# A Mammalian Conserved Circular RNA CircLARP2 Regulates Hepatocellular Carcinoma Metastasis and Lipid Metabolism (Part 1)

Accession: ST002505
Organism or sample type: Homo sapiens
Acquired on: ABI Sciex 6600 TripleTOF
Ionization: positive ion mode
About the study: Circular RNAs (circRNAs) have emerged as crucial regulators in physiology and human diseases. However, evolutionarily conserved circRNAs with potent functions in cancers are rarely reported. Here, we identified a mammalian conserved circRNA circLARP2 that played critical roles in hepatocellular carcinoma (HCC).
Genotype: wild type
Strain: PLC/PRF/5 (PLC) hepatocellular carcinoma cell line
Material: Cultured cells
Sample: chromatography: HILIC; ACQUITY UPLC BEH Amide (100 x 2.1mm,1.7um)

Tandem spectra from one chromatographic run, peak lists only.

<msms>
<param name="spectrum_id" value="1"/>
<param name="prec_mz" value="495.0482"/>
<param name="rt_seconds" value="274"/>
<mass>225.9669 237.9899 296.0200</mass>
<i>31 100 46</i>
</msms>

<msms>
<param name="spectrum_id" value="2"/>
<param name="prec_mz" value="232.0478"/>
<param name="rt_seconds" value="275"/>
<mass>56.0487 61.0079 78.0402 82.9976 85.0262 87.0281 104.0526 112.0188 118.0636 133.0842 138.0431 146.0545 160.0721 161.0870</mass>
<i>6 17 6 17 94 6 6 6 6 23 11 23 23 100</i>
</msms>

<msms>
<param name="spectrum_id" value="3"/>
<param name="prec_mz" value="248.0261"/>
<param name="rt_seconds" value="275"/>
<mass>42.0287 56.9656 79.9775 81.9906 86.0946 86.9600 87.0281 93.9974 98.9772 100.9724 115.9826 139.9815 141.9937 144.0069</mass>
<i>25 50 25 50 25 50 25 50 100 25 50 25 100 75</i>
</msms>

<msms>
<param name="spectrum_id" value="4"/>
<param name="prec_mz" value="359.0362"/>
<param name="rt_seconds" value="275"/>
<mass>140.0597 140.0696 159.0922 181.9545 195.0840 223.0696 227.9993 240.1083 242.1048 251.0655</mass>
<i>33 100 33 33 33 67 33 67 33 33</i>
</msms>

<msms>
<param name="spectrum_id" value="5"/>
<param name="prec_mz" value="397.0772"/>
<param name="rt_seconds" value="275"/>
<mass>176.0680 188.0032 209.9802 210.0005 225.9754 279.0350 292.0394 296.0055 296.0515 324.0490 324.0667 337.0603</mass>
<i>25 50 25 50 100 25 25 25 25 50 100 50</i>
</msms>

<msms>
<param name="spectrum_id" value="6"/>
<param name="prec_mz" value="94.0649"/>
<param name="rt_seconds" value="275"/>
<mass>94.0668</mass>
<i>100</i>
</msms>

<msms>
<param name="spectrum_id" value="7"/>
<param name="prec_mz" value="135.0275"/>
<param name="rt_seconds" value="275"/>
<mass>44.9822 46.9745 60.9891 63.0084 73.9997 77.0378 89.0293</mass>
<i>17 34 34 100 34 17 17</i>
</msms>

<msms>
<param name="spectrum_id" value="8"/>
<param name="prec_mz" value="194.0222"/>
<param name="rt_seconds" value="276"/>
<mass>72.0771 107.0451 135.0462</mass>
<i>100 100 100</i>
</msms>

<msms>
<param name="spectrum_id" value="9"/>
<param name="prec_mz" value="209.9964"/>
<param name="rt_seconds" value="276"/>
<mass>40.9597</mass>
<i>100</i>
</msms>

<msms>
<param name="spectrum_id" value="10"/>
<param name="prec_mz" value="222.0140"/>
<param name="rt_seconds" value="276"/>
<mass>69.0355 81.0327 84.0442 85.0300 96.0437 97.0240 98.0579 98.9771 108.0419 109.0286 126.0530 127.0379 138.0528 144.0691</mass>
<i>5 4 10 5 22 4 8 16 5 7 15 4 100 19</i>
</msms>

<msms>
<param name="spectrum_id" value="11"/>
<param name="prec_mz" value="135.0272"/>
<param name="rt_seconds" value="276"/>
<mass>41.0407 46.9745 53.0352 60.9891 61.0089 63.0050 73.9937 87.0254</mass>
<i>50 50 50 50 50 100 100 100</i>
</msms>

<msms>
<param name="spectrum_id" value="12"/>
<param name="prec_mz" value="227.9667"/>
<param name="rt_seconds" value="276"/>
<mass>40.9606</mass>
<i>100</i>
</msms>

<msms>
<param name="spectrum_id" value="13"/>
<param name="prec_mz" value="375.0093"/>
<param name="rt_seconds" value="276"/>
<mass>156.0351 184.0700 209.9982</mass>
<i>100 100 100</i>
</msms>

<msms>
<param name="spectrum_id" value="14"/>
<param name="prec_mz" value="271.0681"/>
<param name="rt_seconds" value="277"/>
<mass>98.9787 141.9938 153.0187</mass>
<i>100 33 33</i>
</msms>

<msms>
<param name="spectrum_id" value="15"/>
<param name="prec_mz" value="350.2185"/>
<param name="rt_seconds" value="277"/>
<mass>116.0734 120.0770 150.0572 190.0783 203.1420 203.1581 218.1275 235.0401 350.2225</mass>
<i>50 100 50 50 50 50 50 50 50</i>
</msms>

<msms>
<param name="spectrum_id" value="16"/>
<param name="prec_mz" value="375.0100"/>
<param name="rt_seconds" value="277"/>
<mass>375.1145</mass>
<i>100</i>
</msms>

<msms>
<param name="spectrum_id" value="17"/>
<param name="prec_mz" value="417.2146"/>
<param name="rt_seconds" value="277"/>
<mass>70.0622 72.0808 112.0411 153.1021 175.0905 189.1205 194.0256 201.0963 201.1122 203.0779 229.0870 229.0956 300.1396 359.0477</mass>
<i>30 10 10 100 10 20 10 65 61 10 58 30 20 20</i>
</msms>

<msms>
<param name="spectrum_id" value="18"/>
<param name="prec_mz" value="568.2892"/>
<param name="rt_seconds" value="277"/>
<mass>136.0755 209.9802 210.0087 225.9691 271.1112 271.1274 271.1390 281.1517 281.1705 288.1574 419.0320 469.2197 533.2760 568.2952</mass>
<i>2 2 2 2 7 4 2 4 2 9 2 4 4 100</i>
</msms>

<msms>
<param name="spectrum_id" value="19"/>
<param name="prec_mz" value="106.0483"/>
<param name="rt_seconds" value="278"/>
<mass>63.0073</mass>
<i>100</i>
</msms>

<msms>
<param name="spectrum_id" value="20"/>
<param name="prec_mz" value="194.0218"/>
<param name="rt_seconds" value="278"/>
<mass>40.9597 45.0445 67.0351 78.0315 92.0418 93.0557 94.0615 94.0697 122.0964 137.0674</mass>
<i>50 50 50 50 50 50 100 50 100 50</i>
</msms>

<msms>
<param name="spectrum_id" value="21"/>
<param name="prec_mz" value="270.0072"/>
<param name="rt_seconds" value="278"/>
<mass>71.0833 81.9957 86.9613 93.9907 115.9796 115.9856 136.0739 142.0005 144.0119 144.0255 170.0511 187.9994</mass>
<i>14 41 28 14 28 14 28 100 69 69 14 69</i>
</msms>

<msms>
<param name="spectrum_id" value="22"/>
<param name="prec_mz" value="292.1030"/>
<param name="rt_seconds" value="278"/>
<mass>106.0575 118.0835 120.0492 120.0970 120.1077 126.0548 138.0480 150.0572 151.0348 175.1165</mass>
<i>50 50 100 50 100 50 50 50 50 50</i>
</msms>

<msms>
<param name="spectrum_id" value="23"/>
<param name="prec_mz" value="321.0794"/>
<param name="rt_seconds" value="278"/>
<mass>104.0526 128.0347 128.0410 172.0322 182.0265 273.0722</mass>
<i>50 75 25 50 100 25</i>
</msms>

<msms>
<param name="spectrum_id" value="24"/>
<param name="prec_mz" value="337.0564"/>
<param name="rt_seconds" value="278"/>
<mass>81.9996 86.9547 93.9947 100.9738 110.9712 115.9856 120.1031 137.0674 140.0032 141.9988 144.0153 150.0658 161.9801 187.9994</mass>
<i>13 17 4 4 4 13 4 4 4 64 77 4 4 100</i>
</msms>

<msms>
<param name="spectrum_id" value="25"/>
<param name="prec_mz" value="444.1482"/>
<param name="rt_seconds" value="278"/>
<mass>444.1560 444.1708 444.2241</mass>
<i>100 50 25</i>
</msms>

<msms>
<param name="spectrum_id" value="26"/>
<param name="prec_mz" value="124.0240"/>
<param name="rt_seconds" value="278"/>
<mass>42.0332 82.9950 83.0027</mass>
<i>100 67 67</i>
</msms>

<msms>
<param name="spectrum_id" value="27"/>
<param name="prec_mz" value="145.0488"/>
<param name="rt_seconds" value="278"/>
<mass>41.0371 44.0148 55.0547 59.0103 61.0308 69.0390 72.0747 72.0842 84.0751 85.0274 86.0945</mass>
<i>50 100 50 50 50 50 50 100 50 50 100</i>
</msms>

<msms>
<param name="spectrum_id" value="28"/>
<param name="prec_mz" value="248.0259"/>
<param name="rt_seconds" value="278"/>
<mass>79.9824 81.9956 86.9559 93.9946 98.9757 100.9694 115.9824 139.9747 141.9936 142.0036 144.0101 187.9972</mass>
<i>20 60 80 20 80 20 20 20 100 40 20 20</i>
</msms>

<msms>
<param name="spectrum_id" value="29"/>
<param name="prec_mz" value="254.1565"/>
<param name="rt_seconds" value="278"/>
<mass>94.0668 137.0738 167.1188 195.1093</mass>
<i>5 100 4 25</i>
</msms>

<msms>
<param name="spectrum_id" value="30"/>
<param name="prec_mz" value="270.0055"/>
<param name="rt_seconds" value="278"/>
<mass>56.9645 57.0663 81.9956 86.9546 93.9932 112.0023 115.9764 137.0688 139.9880 142.0036 144.0134 162.0245 187.9972</mass>
<i>20 20 20 40 20 40 20 40 20 80 100 20 60</i>
</msms>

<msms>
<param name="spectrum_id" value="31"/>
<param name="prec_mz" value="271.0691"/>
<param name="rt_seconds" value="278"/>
<mass>70.0656 98.9687 98.9785 143.0017 145.0186 188.0068</mass>
<i>33 67 100 33 33 33</i>
</msms>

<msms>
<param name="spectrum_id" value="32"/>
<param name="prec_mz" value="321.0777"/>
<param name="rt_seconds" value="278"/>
<mass>104.0553 128.0393 172.0209 189.9947 199.0705 212.0395 228.0415 273.0648 304.0347</mass>
<i>33 67 100 33 33 33 33 33 33</i>
</msms>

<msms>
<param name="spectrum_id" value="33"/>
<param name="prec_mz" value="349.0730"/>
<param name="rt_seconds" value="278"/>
<mass>67.9736 96.0121 121.9813 124.0089 139.9996 144.0101 155.9913 156.0229 156.0352 167.9974 187.9972 193.0225 200.0214 202.0197</mass>
<i>8 8 8 86 25 17 8 8 8 25 8 8 100 8</i>
</msms>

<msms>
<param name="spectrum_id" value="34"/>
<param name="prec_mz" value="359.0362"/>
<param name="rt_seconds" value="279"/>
<mass>72.0759 126.9460 140.0678 143.1110 143.1227 171.1098 209.9860 240.0949 240.1058 242.1548 359.0339</mass>
<i>50 25 25 50 75 75 25 50 25 25 100</i>
</msms>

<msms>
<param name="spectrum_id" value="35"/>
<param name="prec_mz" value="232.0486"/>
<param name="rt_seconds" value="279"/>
<mass>60.0751 61.0067 61.0111 82.9975 85.0313 103.0543 112.0156 112.1079 133.0889 139.0204 139.0253 146.0594 160.0718 161.0886</mass>
<i>5 9 5 14 23 5 9 5 14 9 9 9 23 100</i>
</msms>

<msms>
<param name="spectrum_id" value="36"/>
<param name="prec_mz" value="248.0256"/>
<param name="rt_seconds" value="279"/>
<mass>81.9969 85.0287 86.9546 98.9771 100.9708 115.9764 115.9900 141.9969 144.0084 187.9991 202.0796 232.1768</mass>
<i>75 25 75 75 25 25 25 100 50 50 25 50</i>
</msms>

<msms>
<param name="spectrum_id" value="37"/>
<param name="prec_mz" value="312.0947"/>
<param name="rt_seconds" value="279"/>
<mass>85.0416 88.0403 112.8889 112.8993 130.0474 131.0428 155.0380 177.0256 177.0387 192.0067</mass>
<i>50 50 100 50 100 100 50 50 50 50</i>
</msms>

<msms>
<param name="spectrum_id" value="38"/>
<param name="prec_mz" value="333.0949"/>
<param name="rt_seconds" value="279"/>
<mass>108.0287 140.0545 177.0443 207.0438 207.0680 253.0642 255.0621 269.0716 287.0822 315.0784</mass>
<i>100 100 100 100 100 100 100 100 100 100</i>
</msms>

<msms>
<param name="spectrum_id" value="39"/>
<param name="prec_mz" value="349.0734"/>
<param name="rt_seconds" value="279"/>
<mass>96.0052 121.9875 123.9995 139.9946 141.9969 144.0134 155.9895 156.0334 167.9865 186.0102 188.0030 200.0273 206.0078 285.0524</mass>
<i>6 6 86 6 11 11 6 22 11 6 6 100 6 6</i>
</msms>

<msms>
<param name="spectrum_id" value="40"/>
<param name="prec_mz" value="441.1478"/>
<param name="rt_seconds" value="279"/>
<mass>194.0155 194.0312 222.0066 280.0661 397.0880 441.1427</mass>
<i>14 14 27 14 14 100</i>
</msms>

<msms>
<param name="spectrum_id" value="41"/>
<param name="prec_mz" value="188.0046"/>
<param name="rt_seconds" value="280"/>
<mass>58.0622 72.0426 72.0772 81.9983 84.0803 86.9560 91.0509 100.0749 112.1110 114.0851 115.0522 118.0590 142.0591 143.0691</mass>
<i>9 19 100 9 23 9 5 27 5 9 5 9 5 5</i>
</msms>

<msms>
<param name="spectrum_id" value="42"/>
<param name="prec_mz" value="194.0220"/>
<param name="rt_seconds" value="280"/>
<mass>40.9597 135.0382 194.0255</mass>
<i>100 100 100</i>
</msms>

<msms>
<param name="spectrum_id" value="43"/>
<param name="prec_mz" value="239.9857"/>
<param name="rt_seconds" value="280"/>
<mass>40.9606 98.9758 165.0563 165.0671 168.0905 179.0790 195.0781</mass>
<i>100 40 40 40 60 20 20</i>
</msms>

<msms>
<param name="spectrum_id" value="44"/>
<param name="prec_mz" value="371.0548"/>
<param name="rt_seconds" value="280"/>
<mass>73.0419 104.0483 118.0850 118.0911 129.0495 129.0958 138.0596 150.0520 150.0623 168.0595 242.0085 254.1610 254.1700 339.0212</mass>
<i>33 67 67 33 33 33 100 67 33 33 67 100 67 100</i>
</msms>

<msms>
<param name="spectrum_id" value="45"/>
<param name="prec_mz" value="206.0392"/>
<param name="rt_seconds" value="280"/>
<mass>45.0445 56.0487 82.9963 84.0430 86.0503 110.9993 116.0779 118.0774 124.0215 133.0858 147.0514 147.0684</mass>
<i>33 33 100 33 33 33 33 33 67 33 67 33</i>
</msms>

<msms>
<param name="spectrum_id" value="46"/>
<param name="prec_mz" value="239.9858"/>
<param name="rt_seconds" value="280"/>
<mass>40.9597 98.9702 119.0720 127.0602 134.0260 154.0721 165.0635 168.0832 179.0790 180.0884 195.0683 196.0843</mass>
<i>100 20 20 20 20 20 20 20 20 20 20 40</i>
</msms>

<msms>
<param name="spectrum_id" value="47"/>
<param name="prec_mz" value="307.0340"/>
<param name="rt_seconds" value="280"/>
<mass>98.9772 113.0324 130.0491 162.0641 194.9976</mass>
<i>50 100 50 50 100</i>
</msms>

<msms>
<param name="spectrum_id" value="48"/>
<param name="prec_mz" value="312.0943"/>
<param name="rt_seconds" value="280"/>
<mass>88.0365 112.8920 131.0462 136.0329 177.0258 192.0205</mass>
<i>33 67 67 33 100 33</i>
</msms>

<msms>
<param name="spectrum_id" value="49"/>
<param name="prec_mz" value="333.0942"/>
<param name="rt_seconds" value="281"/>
<mass>108.0274 124.0168 136.0296 140.0497 140.0596 163.0674 177.0483 184.0417 207.0440 211.0771 253.0712 255.0691 273.0698</mass>
<i>100 50 50 50 50 50 50 50 50 100 50 100 100</i>
</msms>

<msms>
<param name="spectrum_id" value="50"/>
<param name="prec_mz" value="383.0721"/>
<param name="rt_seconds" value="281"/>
<mass>130.0475 162.0677 189.9775 222.0005 236.0234 254.0199 254.0333 318.9995 319.0271 333.0374 351.0434 365.0529 365.0771 383.0734</mass>
<i>34 51 86 86 34 34 34 34 51 34 100 34 34 86</i>
</msms>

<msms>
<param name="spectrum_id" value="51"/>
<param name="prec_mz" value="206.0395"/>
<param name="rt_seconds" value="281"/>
<mass>40.9633 45.0435 72.0832 82.9989 83.0591 84.0430 111.0349 116.0704 118.0698 124.0184 146.0580 147.0634 147.0753</mass>
<i>33 67 67 100 33 33 33 33 33 33 33 67 33</i>
</msms>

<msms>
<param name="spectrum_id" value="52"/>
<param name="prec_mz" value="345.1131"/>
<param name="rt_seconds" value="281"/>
<mass>166.0417 181.0420 181.0515 184.0570 189.0432 189.0625 191.0715 195.0742 235.0423 241.0652 249.0723 267.0933 295.0707 309.0962</mass>
<i>75 100 50 100 50 50 75 50 75 50 100 50 75 50</i>
</msms>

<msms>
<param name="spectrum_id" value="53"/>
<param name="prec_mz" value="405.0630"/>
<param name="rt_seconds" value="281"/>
<mass>206.0384 222.0132 244.0745</mass>
<i>14 100 7</i>
</msms>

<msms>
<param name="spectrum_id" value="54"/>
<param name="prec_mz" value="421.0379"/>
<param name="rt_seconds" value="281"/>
<mass>200.0177 205.9537 222.0153 237.2622 237.9878 260.0282 260.0418 260.0555 301.0606 311.0659 329.0618 343.0749 343.0957 361.0849</mass>
<i>13 4 100 4 84 4 9 13 4 4 4 13 4 4</i>
</msms>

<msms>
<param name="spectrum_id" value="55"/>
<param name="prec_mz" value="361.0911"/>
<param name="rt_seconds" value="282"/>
<mass>96.0136 121.9893 124.0075 139.9982 150.0727 156.0301 167.9922 182.0076 200.0296 265.0533 311.0585 325.0668 343.0749 343.0931</mass>
<i>6 6 94 9 6 15 15 9 100 9 9 18 9 9</i>
</msms>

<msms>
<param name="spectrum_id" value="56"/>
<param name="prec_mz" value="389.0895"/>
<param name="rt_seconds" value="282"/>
<mass>129.0559 159.0940 174.0155 188.0322 200.0157 206.0384 227.9421 227.9612 253.1674 261.1261</mass>
<i>7 3 7 3 3 100 3 3 3 3</i>
</msms>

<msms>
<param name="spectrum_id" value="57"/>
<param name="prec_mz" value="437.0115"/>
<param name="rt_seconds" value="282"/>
<mass>237.9857 364.0067</mass>
<i>100 5</i>
</msms>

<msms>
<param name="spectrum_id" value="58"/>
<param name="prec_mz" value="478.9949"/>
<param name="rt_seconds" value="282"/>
<mass>112.8875 112.8965 133.0907 211.1507 222.0069 222.0132 225.9691 237.9965</mass>
<i>11 21 11 11 43 53 11 100</i>
</msms>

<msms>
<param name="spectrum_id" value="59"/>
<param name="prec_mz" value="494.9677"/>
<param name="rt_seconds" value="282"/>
<mass>222.0111 237.9857 296.0153</mass>
<i>22 100 7</i>
</msms>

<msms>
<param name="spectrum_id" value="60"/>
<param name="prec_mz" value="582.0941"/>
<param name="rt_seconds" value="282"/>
<mass>184.0608 184.0741 222.0216 237.9878 351.0277 383.0598 383.0955 388.9929 389.0040 399.0315 420.8952 564.0588 564.1223 582.0992</mass>
<i>9 9 47 37 9 37 19 19 19 70 9 9 19 100</i>
</msms>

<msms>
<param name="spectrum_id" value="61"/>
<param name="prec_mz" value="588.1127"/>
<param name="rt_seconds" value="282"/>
<mass>137.0740 206.0384 206.0545 222.0048 389.0844 389.1010 405.0273 405.0612 405.0867 530.2333</mass>
<i>6 24 12 100 12 18 6 24 12 6</i>
</msms>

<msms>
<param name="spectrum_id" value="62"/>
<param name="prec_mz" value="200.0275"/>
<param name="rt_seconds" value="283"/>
<mass>54.9829 67.9841 70.9767 72.0784 96.0136 98.9758 121.9893 124.0059 129.1038</mass>
<i>16 32 16 16 48 100 32 32 16</i>
</msms>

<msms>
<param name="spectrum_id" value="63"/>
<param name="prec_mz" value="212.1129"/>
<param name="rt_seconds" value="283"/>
<mass>40.9606 107.0598 111.0600 112.0634 134.0635 136.0640 137.0641 138.0777 176.0904 194.1078 212.1134</mass>
<i>11 11 11 11 11 100 11 22 11 33 22</i>
</msms>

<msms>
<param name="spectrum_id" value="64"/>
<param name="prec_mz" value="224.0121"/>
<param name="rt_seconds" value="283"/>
<mass>40.9606 45.0313 72.0772</mass>
<i>100 20 20</i>
</msms>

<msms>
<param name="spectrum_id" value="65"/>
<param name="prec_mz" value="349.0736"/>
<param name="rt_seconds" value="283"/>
<mass>67.9783 96.0150 124.0043 126.0485 156.0283 156.0424 167.9939 187.9993 200.0276</mass>
<i>13 13 100 13 25 13 63 13 86</i>
</msms>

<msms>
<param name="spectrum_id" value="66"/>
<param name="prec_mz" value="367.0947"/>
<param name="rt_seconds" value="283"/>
<mass>161.9854 206.0383 220.0535 224.0445 238.0528 250.1534 271.0417 303.0240 303.0387 303.0485 317.0674 331.0708 335.0587 335.0973</mass>
<i>20 100 20 40 20 20 20 20 40 40 40 20 40 20</i>
</msms>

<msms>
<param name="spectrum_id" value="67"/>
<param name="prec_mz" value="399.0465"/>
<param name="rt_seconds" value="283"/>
<mass>40.9615 97.0255 102.0540 118.0804 136.0591 137.0674 143.1212 145.0306 237.9943 250.0956 265.9668 298.0956 399.0482</mass>
<i>10 48 29 19 72 10 10 10 29 100 10 29 10</i>
</msms>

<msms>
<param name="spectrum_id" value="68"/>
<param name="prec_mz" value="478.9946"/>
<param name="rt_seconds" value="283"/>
<mass>112.9009 205.9758 222.0047 237.9921 239.9841</mass>
<i>9 9 37 100 9</i>
</msms>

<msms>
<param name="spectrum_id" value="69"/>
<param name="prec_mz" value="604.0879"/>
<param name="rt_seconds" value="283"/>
<mass>176.8707 206.0383 222.0173 237.9856 383.0596 383.0871 404.9734 405.0441 405.0780 405.1006 420.8922 421.0219 421.0508 529.3048</mass>
<i>5 5 89 100 9 9 5 14 19 9 5 14 14 5</i>
</msms>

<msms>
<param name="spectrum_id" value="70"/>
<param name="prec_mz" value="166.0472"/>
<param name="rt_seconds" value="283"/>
<mass>56.0455 77.0367 79.0552 82.9912 83.9992 91.0536 93.0692 102.0555 103.0516 120.0831</mass>
<i>10 25 10 5 25 10 15 5 100 84</i>
</msms>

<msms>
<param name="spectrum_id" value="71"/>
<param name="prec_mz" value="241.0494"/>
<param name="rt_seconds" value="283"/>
<mass>40.9624 54.9829 56.9603 56.9677 67.9864 96.0081 98.9786 121.9893 124.0043 139.9998 167.0790 200.0256</mass>
<i>10 5 5 5 10 24 35 10 100 14 5 5</i>
</msms>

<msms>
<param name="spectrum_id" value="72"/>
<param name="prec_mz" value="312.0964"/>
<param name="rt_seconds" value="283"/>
<mass>85.0392 112.8890 112.8980 138.0546</mass>
<i>100 100 100 100</i>
</msms>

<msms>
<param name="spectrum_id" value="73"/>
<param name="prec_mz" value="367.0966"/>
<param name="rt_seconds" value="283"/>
<mass>159.9707 173.9784 206.0343 206.0544 224.0382 238.0571 275.0495 296.1458 303.0313 303.0607 317.0674 335.0561 335.0664 367.0990</mass>
<i>25 25 100 25 50 25 25 25 25 25 50 75 100 25</i>
</msms>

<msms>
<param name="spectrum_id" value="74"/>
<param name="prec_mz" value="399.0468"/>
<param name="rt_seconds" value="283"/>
<mass>40.9642 97.0283 102.0555 118.0789 136.0624 145.0255 237.9834 250.1001 264.0909 265.9576 298.0835 298.1102 367.0236</mass>
<i>19 29 19 10 100 10 19 61 10 10 10 10 10</i>
</msms>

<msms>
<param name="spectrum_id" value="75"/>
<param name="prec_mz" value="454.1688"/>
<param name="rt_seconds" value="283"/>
<mass>226.0387 365.1765 437.1178 437.1678</mass>
<i>33 33 100 67</i>
</msms>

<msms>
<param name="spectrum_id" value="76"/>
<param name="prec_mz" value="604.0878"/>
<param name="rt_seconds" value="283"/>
<mass>212.8550 222.0152 237.9878 383.0596 404.9282 405.0441 405.0611 421.0161 421.0450 543.9694</mass>
<i>8 90 100 8 8 23 23 16 16 8</i>
</msms>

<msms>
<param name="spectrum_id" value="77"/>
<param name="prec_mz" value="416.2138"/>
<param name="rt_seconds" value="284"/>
<mass>86.0946 87.0543 114.0535 133.0581 143.1144 171.0694 176.8724 245.9262</mass>
<i>100 15 30 45 30 15 15 15</i>
</msms>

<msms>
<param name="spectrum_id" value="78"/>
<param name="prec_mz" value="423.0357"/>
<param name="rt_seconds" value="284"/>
<mass>40.9579 116.0703 161.0887 222.0088 222.0255 224.0149 224.0296 237.9963 239.9774 355.0274</mass>
<i>25 25 25 75 25 50 25 50 100 25</i>
</msms>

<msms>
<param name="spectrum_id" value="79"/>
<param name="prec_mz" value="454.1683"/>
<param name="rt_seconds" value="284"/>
<mass>178.8721 322.1165 340.1241 437.1322 437.1528 454.1620</mass>
<i>17 17 34 34 51 100</i>
</msms>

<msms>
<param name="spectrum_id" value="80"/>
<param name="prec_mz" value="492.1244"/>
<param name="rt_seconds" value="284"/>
<mass>160.8961 191.9523 208.9692 339.1323 360.0492 377.0817 377.0981 448.1477 474.0960 474.1327 492.1267</mass>
<i>10 21 10 10 21 21 21 10 10 31 100</i>
</msms>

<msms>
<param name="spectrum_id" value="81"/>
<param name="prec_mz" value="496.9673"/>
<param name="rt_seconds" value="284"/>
<mass>222.0046 237.9833 238.9837 239.9774 240.0014 243.9140 399.0451</mass>
<i>12 100 12 23 12 12 23</i>
</msms>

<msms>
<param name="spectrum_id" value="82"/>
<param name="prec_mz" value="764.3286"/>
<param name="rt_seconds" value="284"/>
<mass>237.9767 237.9919 764.3263</mass>
<i>14 14 100</i>
</msms>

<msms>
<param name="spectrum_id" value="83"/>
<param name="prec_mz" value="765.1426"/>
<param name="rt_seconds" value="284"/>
<mass>176.8743 237.9811 237.9984 492.1205 566.0892 566.1159 566.1460 582.0851 603.9369 603.9645 747.0938 747.1360</mass>
<i>33 33 33 33 67 100 67 100 33 33 33 33</i>
</msms>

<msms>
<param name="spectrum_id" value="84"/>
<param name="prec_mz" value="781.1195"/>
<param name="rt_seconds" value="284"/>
<mass>237.9833 383.0428 399.0395 420.8890 437.0323 564.1016 581.9800 582.0783 598.0426 598.0804 781.1268</mass>
<i>28 9 19 9 19 19 9 100 19 28 76</i>
</msms>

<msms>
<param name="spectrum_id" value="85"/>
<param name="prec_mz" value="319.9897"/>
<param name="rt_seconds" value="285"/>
<mass>222.0129 237.9919 238.0071</mass>
<i>100 67 33</i>
</msms>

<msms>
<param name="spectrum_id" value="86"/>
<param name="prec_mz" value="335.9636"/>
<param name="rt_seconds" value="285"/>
<mass>108.9465 139.9066 237.9876</mass>
<i>8 8 100</i>
</msms>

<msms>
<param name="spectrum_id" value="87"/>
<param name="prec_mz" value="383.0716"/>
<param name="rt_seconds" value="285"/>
<mass>162.0801 189.9812 222.0088 319.0244 351.0247 351.0432</mass>
<i>50 50 100 50 100 50</i>
</msms>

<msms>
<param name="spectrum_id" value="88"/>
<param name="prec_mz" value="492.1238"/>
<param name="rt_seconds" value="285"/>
<mass>191.9386 208.9631 208.9753 237.9811 237.9963 238.9880 339.1452 339.1633 360.0786 377.0899 377.1145 474.1052 474.1235</mass>
<i>100 50 50 100 100 50 50 50 100 100 50 100 50</i>
</msms>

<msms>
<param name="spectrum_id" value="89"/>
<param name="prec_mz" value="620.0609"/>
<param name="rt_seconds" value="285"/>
<mass>176.8743 222.0067 237.9876 420.9063 421.0389 437.0176</mass>
<i>4 37 100 3 25 4</i>
</msms>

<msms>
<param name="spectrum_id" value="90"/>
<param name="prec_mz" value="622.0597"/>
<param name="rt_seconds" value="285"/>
<mass>176.8724 176.8855 221.9941 222.0192 224.0023 224.0128 225.9604 237.9833 238.9902 239.9905 421.0274 421.0504 422.9990 423.0279</mass>
<i>11 5 11 36 21 62 16 100 11 99 27 21 11 16</i>
</msms>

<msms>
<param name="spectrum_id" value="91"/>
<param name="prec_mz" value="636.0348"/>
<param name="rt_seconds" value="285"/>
<mass>237.9876 437.0000</mass>
<i>100 7</i>
</msms>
